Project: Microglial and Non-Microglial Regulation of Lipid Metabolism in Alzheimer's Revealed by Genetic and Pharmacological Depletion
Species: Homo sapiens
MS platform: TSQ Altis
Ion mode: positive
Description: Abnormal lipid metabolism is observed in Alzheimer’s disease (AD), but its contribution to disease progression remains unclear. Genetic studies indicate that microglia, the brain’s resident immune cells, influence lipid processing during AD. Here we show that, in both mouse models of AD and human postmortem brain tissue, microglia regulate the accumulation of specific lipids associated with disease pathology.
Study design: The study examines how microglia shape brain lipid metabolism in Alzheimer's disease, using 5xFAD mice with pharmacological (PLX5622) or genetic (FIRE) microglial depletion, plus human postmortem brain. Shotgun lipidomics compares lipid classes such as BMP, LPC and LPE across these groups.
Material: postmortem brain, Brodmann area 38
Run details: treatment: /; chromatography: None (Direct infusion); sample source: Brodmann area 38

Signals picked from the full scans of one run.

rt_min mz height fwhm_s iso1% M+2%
0.06 749.9 9.2e4 3 - -
0.06 742.9 6.3e4 3 - -
0.07 701.7 6.9e4 5 - -
0.09 692.1 8.5e4 7 - -
0.09 743.8 8.2e4 7 - -
0.09 512.6 7.3e4 4 - -
0.10 820.2 1.3e5 8 - -
0.11 595.0 1.8e5 7 - -
0.12 500.4 2.2e5 4 - -
0.12 728.8 8.9e4 7 - -
0.12 769.9 7.1e4 9 - -
0.12 819.4 7.0e4 6 - -
0.14 620.1 7.7e5 7 - -
0.14 588.5 2.1e5 5 - -
0.14 646.6 6.5e4 9 - -
0.15 556.7 4.2e5 10 - -
0.15 802.2 8.1e4 10 - -
0.16 653.3 1.6e5 9 - -
0.17 619.6 4.2e5 8 - -
0.17 535.7 3.8e5 7 - -
0.17 543.7 1.6e5 12 - -
0.17 748.9 9.6e4 4 - -
0.17 712.1 7.9e4 6 - -
0.19 585.3 2.0e6 5 - -
0.20 521.6 1.3e5 6 - -
0.21 513.1 5.2e5 5 - -
0.21 592.3 5.1e5 7 - -
0.21 798.5 1.2e5 4 - -
0.21 699.7 9.2e4 4 - -
0.21 658.7 8.3e4 4 - -
0.22 576.6 1.6e6 6 - -
0.22 625.0 4.7e5 5 - -
0.22 679.8 1.2e5 4 - -
0.23 525.5 1.7e5 7 - -
0.25 615.7 2.9e5 9 - -
0.26 631.9 2.7e5 5 - -
0.27 767.7 7.0e4 8 - -
